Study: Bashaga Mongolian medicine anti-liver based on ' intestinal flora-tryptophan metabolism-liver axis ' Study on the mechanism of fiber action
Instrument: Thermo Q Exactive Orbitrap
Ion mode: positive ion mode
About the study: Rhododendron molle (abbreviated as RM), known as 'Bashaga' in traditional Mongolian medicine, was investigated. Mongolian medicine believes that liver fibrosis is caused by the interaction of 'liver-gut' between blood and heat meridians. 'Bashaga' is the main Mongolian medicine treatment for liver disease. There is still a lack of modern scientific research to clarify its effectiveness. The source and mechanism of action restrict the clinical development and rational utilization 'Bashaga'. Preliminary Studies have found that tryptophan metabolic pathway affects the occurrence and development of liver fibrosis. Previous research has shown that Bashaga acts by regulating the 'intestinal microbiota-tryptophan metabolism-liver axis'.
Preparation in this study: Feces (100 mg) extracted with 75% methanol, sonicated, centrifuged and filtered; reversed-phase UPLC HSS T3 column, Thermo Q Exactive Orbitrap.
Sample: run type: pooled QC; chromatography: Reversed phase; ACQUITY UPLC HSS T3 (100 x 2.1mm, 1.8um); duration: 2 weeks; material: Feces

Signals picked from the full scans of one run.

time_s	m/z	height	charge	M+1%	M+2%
408	203.180	8.7e5	-	-	-
408	247.170	8.1e5	-	-	-
408	207.138	8.0e5	-	-	-
408	261.185	7.7e5	-	-	-
408	529.250	7.3e5	-	-	-
408	135.117	7.3e5	-	-	-
408	415.321	7.0e5	-	-	-
408	411.358	6.7e5	-	-	-
408	436.282	6.2e5	-	-	-
408	249.185	6.1e5	-	-	-
408	149.133	6.1e5	-	-	-
408	395.331	5.6e5	1	42	-
408	528.265	5.4e5	-	-	-
408	263.201	5.3e5	-	-	-
408	473.241	5.2e5	-	-	-
408	301.216	4.5e5	-	-	-
408	159.117	4.5e5	-	-	-
408	119.086	4.1e5	-	-	-
408	187.148	4.1e5	-	-	-
408	167.107	4.1e5	-	-	-
408	502.293	3.9e5	-	-	-
408	248.148	3.7e5	-	-	-
408	121.102	3.7e5	-	-	-
408	273.185	3.6e5	-	-	-
408	145.101	3.0e5	-	-	-
408	287.201	2.7e5	-	-	-
408	577.233	2.3e5	-	-	-
408	237.185	2.1e5	-	-	-
408	236.173	2.0e5	-	-	-
408	289.216	2.0e5	-	-	-
410	604.325	1.8e6	1	32	-
410	146.060	1.8e6	-	-	-
410	192.066	1.4e6	-	-	-
410	309.206	1.1e6	-	-	-
410	291.196	1.1e6	-	-	-
410	318.098	9.9e5	-	-	-
410	257.154	9.8e5	-	-	-
410	161.133	7.8e5	-	-	-
410	147.117	7.0e5	-	-	-
410	564.332	6.5e5	1	43	-
410	181.122	5.6e5	-	-	-
410	133.101	4.9e5	-	-	-
410	112.520	3.3e5	-	-	-
410	163.148	3.1e5	-	-	-
410	239.143	3.0e5	-	-	-
410	193.123	3.0e5	-	-	-
410	107.086	2.9e5	-	-	-
410	546.322	2.7e5	-	-	-
410	174.055	2.4e5	-	-	-
410	297.258	2.3e5	-	-	-
410	131.086	2.2e5	-	-	-
410	177.127	2.2e5	-	-	-
410	223.170	2.0e5	-	-	-
410	105.070	1.8e5	-	-	-
410	163.112	1.6e5	-	-	-
410	217.159	1.6e5	-	-	-
410	127.051	1.5e5	-	-	-
410	229.159	1.5e5	-	-	-
410	280.163	1.3e5	-	-	-
412	351.253	2.0e6	-	-	-
412	371.241	5.1e5	-	-	-
412	568.340	5.1e5	-	-	-
412	665.460	5.0e5	1	33	-
412	832.453	4.6e5	1	44	-
412	358.332	4.6e5	-	-	-
412	599.370	4.5e5	-	-	-
412	331.248	3.8e5	-	-	-
412	675.320	3.7e5	-	-	-
412	837.408	2.9e5	-	-	-
412	437.326	1.4e5	-	-	-
415	408.311	1.6e6	-	-	-
415	277.216	1.5e6	1	17	-
415	409.347	1.4e6	1	36	-
415	337.253	1.4e6	-	-	-
415	426.358	1.4e6	-	-	-
415	670.365	8.7e5	1	31	-
415	335.219	6.6e5	-	-	-
415	413.266	5.6e5	-	-	-
415	299.258	5.0e5	-	-	-
415	281.248	4.4e5	-	-	-
415	488.231	3.8e5	-	-	-
415	603.365	2.5e5	-	-	-
415	296.231	2.3e5	-	-	-
415	399.359	2.2e5	-	-	-
415	758.453	1.7e5	-	-	-
415	313.238	1.7e5	-	-	-
417	263.164	1.5e6	-	-	-
417	233.190	2.2e5	-	-	-
417	137.096	1.5e5	-	-	-
417	182.018	1.5e5	-	-	-
419	293.211	1.9e6	1	18	-
419	424.282	9.7e5	-	-	-
419	498.328	9.3e5	-	-	-
419	419.331	8.5e5	-	-	-
419	441.373	8.1e5	-	-	-
419	374.327	5.8e5	-	-	-
419	342.337	5.3e5	-	-	-
419	413.305	2.5e5	-	-	-
419	203.143	2.1e5	-	-	-
419	503.371	1.6e5	-	-	-
419	466.293	1.6e5	-	-	-
419	142.984	1.4e5	-	-	-
421	313.274	1.6e6	-	-	-
421	391.246	1.2e6	1	24	-
421	455.316	4.4e5	1	31	-
421	112.520	4.3e5	-	-	-
421	328.321	3.4e5	-	-	-
421	397.310	3.1e5	-	-	-
421	284.331	2.6e5	-	-	-
421	379.300	1.5e5	-	-	-
421	123.049	1.5e5	-	-	-
423	417.296	6.1e5	-	-	-
423	393.315	3.6e5	-	-	-
423	273.258	3.0e5	-	-	-
423	263.237	2.4e5	-	-	-
425	439.321	1.3e6	1	27	-
425	411.326	4.7e5	1	39	-
425	401.342	3.1e5	-	-	-
425	470.364	3.0e5	-	-	-
425	239.164	2.9e5	-	-	-
425	209.096	2.8e5	-	-	-
425	197.096	2.4e5	-	-	-
425	526.302	2.1e5	-	-	-
425	195.081	2.1e5	-	-	-
425	339.253	1.9e5	-	-	-
425	719.447	1.4e5	-	-	-
425	444.319	1.3e5	-	-	-
428	473.363	1.3e6	-	-	-
428	122.547	1.2e6	-	-	-
428	358.368	9.7e5	-	-	-
428	417.337	6.7e5	-	-	-
428	449.327	1.5e5	-	-	-
430	496.340	1.8e6	-	-	-
430	459.348	1.4e6	-	-	-
430	484.267	6.8e5	-	-	-
430	112.520	4.4e5	-	-	-
430	132.035	2.6e5	-	-	-
430	401.288	2.5e5	-	-	-
430	386.327	2.2e5	-	-	-
430	130.164	1.8e5	-	-	-
430	331.708	1.6e5	-	-	-
432	466.336	9.1e5	1	33	-
432	427.321	4.6e5	-	-	-
432	441.301	1.6e5	-	-	-
432	118.087	1.4e5	-	-	-
434	165.983	2.0e6	-	-	-
434	152.995	1.8e6	-	-	-
434	399.326	1.6e6	1	30	-
434	138.995	1.3e6	-	-	-
434	219.174	1.2e6	-	-	-
434	326.692	8.7e5	-	-	-
434	153.011	7.4e5	-	-	-
434	318.706	6.7e5	-	-	-
434	189.164	6.6e5	-	-	-
434	263.201	6.3e5	-	-	-
434	111.985	5.8e5	-	-	-
434	485.249	5.5e5	-	-	-
434	111.969	5.4e5	-	-	-
434	411.362	5.4e5	-	-	-
434	155.991	5.2e5	-	-	-
434	205.017	5.1e5	-	-	-
434	215.180	4.5e5	-	-	-
434	326.378	4.5e5	-	-	-
434	233.190	4.3e5	-	-	-
434	200.228	4.1e5	-	-	-
434	179.986	4.0e5	-	-	-
434	489.320	3.9e5	-	-	-
434	167.982	3.4e5	-	-	-
434	428.361	3.3e5	-	-	-
434	282.911	3.2e5	-	-	-
434	314.342	2.8e5	-	-	-
434	147.117	2.7e5	-	-	-
434	485.325	2.6e5	-	-	-
434	291.232	2.5e5	-	-	-
434	193.007	2.4e5	-	-	-
434	137.988	2.0e5	-	-	-
434	217.195	1.8e5	-	-	-
434	289.216	1.8e5	-	-	-
434	470.275	1.7e5	-	-	-
434	213.983	1.7e5	-	-	-
434	326.196	1.7e5	-	-	-
434	151.112	1.6e5	-	-	-
436	644.422	1.7e6	1	33	-
436	381.315	1.6e6	1	36	-
436	255.232	1.6e6	-	-	-
436	237.221	1.4e6	-	-	-
436	267.137	1.2e6	-	-	-
436	409.347	9.6e5	1	42	-
436	481.253	9.1e5	-	-	-
436	296.637	9.1e5	-	-	-
436	113.572	8.9e5	-	-	-
436	165.091	7.7e5	-	-	-
436	282.279	7.6e5	-	-	-
436	149.133	7.5e5	-	-	-
436	207.175	6.8e5	-	-	-
436	331.263	6.2e5	-	-	-
436	203.180	5.4e5	-	-	-
436	551.240	5.4e5	-	-	-
436	201.164	5.3e5	-	-	-
436	219.211	5.0e5	-	-	-
436	360.228	4.9e5	2	47	-
436	195.175	4.6e5	-	-	-
436	890.495	4.5e5	-	-	-
436	665.458	4.3e5	-	-	-
436	333.243	4.0e5	-	-	-
436	383.331	3.8e5	-	-	-
436	245.190	3.7e5	-	-	-
436	135.117	3.6e5	-	-	-
436	205.159	3.5e5	-	-	-
436	161.133	3.3e5	-	-	-
436	193.159	2.9e5	-	-	-
436	249.185	2.5e5	-	-	-
436	601.311	2.2e5	-	-	-
436	251.201	2.2e5	-	-	-
436	237.185	2.1e5	-	-	-
436	231.174	2.1e5	-	-	-
436	239.237	1.9e5	-	-	-
439	293.211	1.1e6	1	19	-
439	333.204	1.0e6	-	-	-
439	347.222	8.1e5	-	-	-
439	276.123	7.3e5	-	-	-
439	297.634	4.9e5	-	-	-
439	331.207	3.8e5	-	-	-
439	504.308	3.4e5	-	-	-
439	285.129	2.6e5	-	-	-
439	746.489	2.1e5	-	-	-
441	277.216	1.5e6	1	18	-
441	275.201	4.8e5	-	-	-
441	371.258	4.7e5	-	-	-
441	407.295	3.4e5	-	-	-
441	197.154	3.1e5	-	-	-
441	445.332	2.7e5	-	-	-
441	733.361	1.9e5	-	-	-
441	193.123	1.8e5	-	-	-
441	179.107	1.4e5	-	-	-
443	124.087	1.3e6	-	-	-
443	325.238	5.8e5	-	-	-
443	452.323	1.8e5	-	-	-
445	480.309	1.9e6	1	23	-
445	658.401	1.8e6	1	32	7
445	385.347	4.1e5	-	-	-
445	291.196	3.9e5	-	-	-
445	729.409	2.3e5	-	-	-
445	310.238	2.3e5	-	-	-
445	309.206	2.2e5	-	-	-
445	189.127	2.2e5	-	-	-
447	296.146	1.2e6	-	-	-
447	306.152	3.6e5	-	-	-
447	663.356	2.4e5	-	-	-
447	522.283	1.7e5	-	-	-
447	477.320	1.3e5	-	-	-
449	443.352	1.3e6	1	33	-
449	349.235	6.2e5	-	-	-
449	309.243	5.0e5	-	-	-
452	329.269	1.5e6	1	20	-
452	465.165	1.4e6	-	-	-
452	460.210	7.2e5	-	-	-
452	728.406	5.8e5	-	-	-
452	488.241	5.5e5	-	-	-
452	473.326	3.7e5	-	-	-
452	344.280	3.3e5	-	-	-
452	509.325	2.1e5	-	-	-
452	162.055	2.0e5	-	-	-
452	748.446	1.4e5	-	-	-
452	919.568	1.4e5	3	176	-
452	461.326	1.4e5	-	-	-
452	483.309	1.3e5	-	-	-
454	428.374	1.1e6	1	27	-
454	351.251	1.1e6	1	18	-
454	311.258	9.4e5	-	-	-
454	415.321	8.9e5	1	30	-
454	297.243	7.6e5	1	19	-
454	293.248	6.5e5	1	22	-
454	556.369	3.3e5	-	-	-
454	186.076	2.5e5	-	-	-
454	132.035	2.4e5	-	-	-
454	130.154	1.9e5	-	-	-
454	303.232	1.8e5	-	-	-
454	110.024	1.7e5	-	-	-
456	459.347	1.1e6	1	31	-
456	371.279	1.0e6	-	-	-
456	401.342	9.0e5	1	31	-
456	261.222	6.6e5	-	-	-
456	431.312	5.4e5	1	30	-
456	383.331	5.0e5	1	20	-
456	367.336	3.2e5	-	-	-
456	661.525	2.4e5	1	48	-
456	278.188	2.2e5	-	-	-
456	243.211	2.2e5	-	-	-
456	223.170	1.7e5	-	-	-
456	137.133	1.5e5	-	-	-
458	320.105	6.0e5	-	-	-
458	229.144	3.1e5	-	-	-
458	397.310	2.1e5	-	-	-
458	413.305	2.0e5	-	-	-
458	130.163	1.5e5	-	-	-
458	369.279	1.3e5	-	-	-
460	502.291	2.3e5	-	-	-
460	427.285	1.7e5	-	-	-
460	499.326	1.4e5	-	-	-
463	439.321	1.8e6	1	21	-
463	313.274	1.8e6	1	23	-
463	295.263	7.8e5	1	26	-
463	144.066	7.5e5	-	-	-
463	554.421	7.2e5	1	42	-
463	333.204	7.1e5	-	-	-
463	460.280	5.5e5	-	-	-
463	331.285	4.3e5	-	-	-
463	344.353	3.5e5	-	-	-
463	626.366	2.5e5	-	-	-
463	454.389	2.3e5	-	-	-
463	393.315	2.0e5	-	-	-
463	481.330	1.4e5	-	-	-
465	321.243	5.2e5	-	-	-
465	659.354	5.2e5	1	37	-
465	355.263	4.2e5	1	29	-
465	543.292	3.2e5	-	-	-
465	565.274	1.9e5	-	-	-
467	423.363	6.1e5	1	30	-
467	441.373	5.3e5	-	-	-
467	385.347	4.2e5	-	-	-
467	501.304	3.8e5	-	-	-
467	317.269	1.4e5	-	-	-
469	205.159	2.0e6	-	-	-
469	441.337	1.5e6	1	32	-
469	271.227	1.4e6	-	-	-
469	544.338	1.3e6	1	28	-
469	193.159	1.2e6	-	-	-
469	177.164	1.1e6	-	-	-
469	233.190	1.0e6	-	-	-
469	391.336	9.6e5	-	-	-
469	189.164	8.9e5	-	-	-
469	237.222	8.6e5	-	-	-
469	245.190	7.9e5	-	-	-
469	221.190	7.8e5	-	-	-
469	485.363	7.6e5	-	-	-
469	255.232	7.4e5	-	-	-
469	219.175	7.2e5	-	-	-
469	702.463	7.2e5	1	30	-
469	187.148	7.1e5	-	-	-
469	215.180	7.0e5	-	-	-
469	203.180	6.9e5	-	-	-
469	201.164	6.7e5	-	-	-
469	337.274	5.7e5	-	-	-
469	473.309	4.8e5	-	-	-
469	411.326	4.1e5	-	-	-
469	217.195	3.9e5	-	-	-
469	225.221	3.4e5	-	-	-
469	145.101	3.4e5	-	-	-
469	159.117	2.9e5	-	-	-
469	327.269	2.9e5	-	-	-
469	173.133	2.8e5	-	-	-
469	177.128	2.3e5	-	-	-
469	288.641	2.2e5	-	-	-
469	235.206	2.0e5	-	-	-
469	405.300	1.8e5	-	-	-
469	273.222	1.7e5	-	-	-
469	217.159	1.5e5	-	-	-
469	433.332	1.4e5	-	-	-
471	457.332	2.0e6	1	34	-
471	415.303	7.0e5	-	-	-
471	231.175	5.2e5	-	-	-
471	133.101	5.2e5	-	-	-
471	121.102	3.2e5	-	-	-
471	219.211	3.1e5	-	-	-
471	119.086	2.6e5	-	-	-
471	221.154	2.3e5	-	-	-
471	131.086	2.1e5	-	-	-
471	125.096	1.6e5	-	-	-
474	365.269	1.8e6	-	-	-
474	482.361	7.6e5	-	-	-
474	480.345	6.6e5	1	24	-
474	466.368	6.1e5	-	-	-
474	407.331	5.9e5	1	40	-
474	320.105	5.7e5	-	-	-
474	259.206	5.4e5	-	-	-
474	599.394	5.4e5	-	-	-
474	351.147	3.1e5	-	-	-
474	407.316	2.4e5	-	-	-
474	487.341	2.0e5	-	-	-
474	336.253	2.0e5	-	-	-
474	389.268	1.8e5	-	-	-
474	191.107	1.4e5	-	-	-
476	249.185	1.4e6	-	-	-
476	337.237	4.8e5	-	-	-
478	716.442	1.1e6	1	35	-
478	608.431	1.0e6	1	35	-
478	312.363	3.9e5	-	-	-
478	265.180	2.4e5	-	-	-
478	100.012	1.6e5	-	-	-
480	440.359	5.7e5	-	-	-
480	267.232	5.2e5	-	-	-
480	786.448	4.6e5	1	35	-
480	396.332	4.5e5	-	-	-
480	130.154	2.2e5	-	-	-
480	721.398	1.8e5	-	-	-
480	470.275	1.7e5	-	-	-
480	437.305	1.7e5	-	-	-
480	489.358	1.3e5	-	-	-
482	441.300	1.9e6	1	33	-
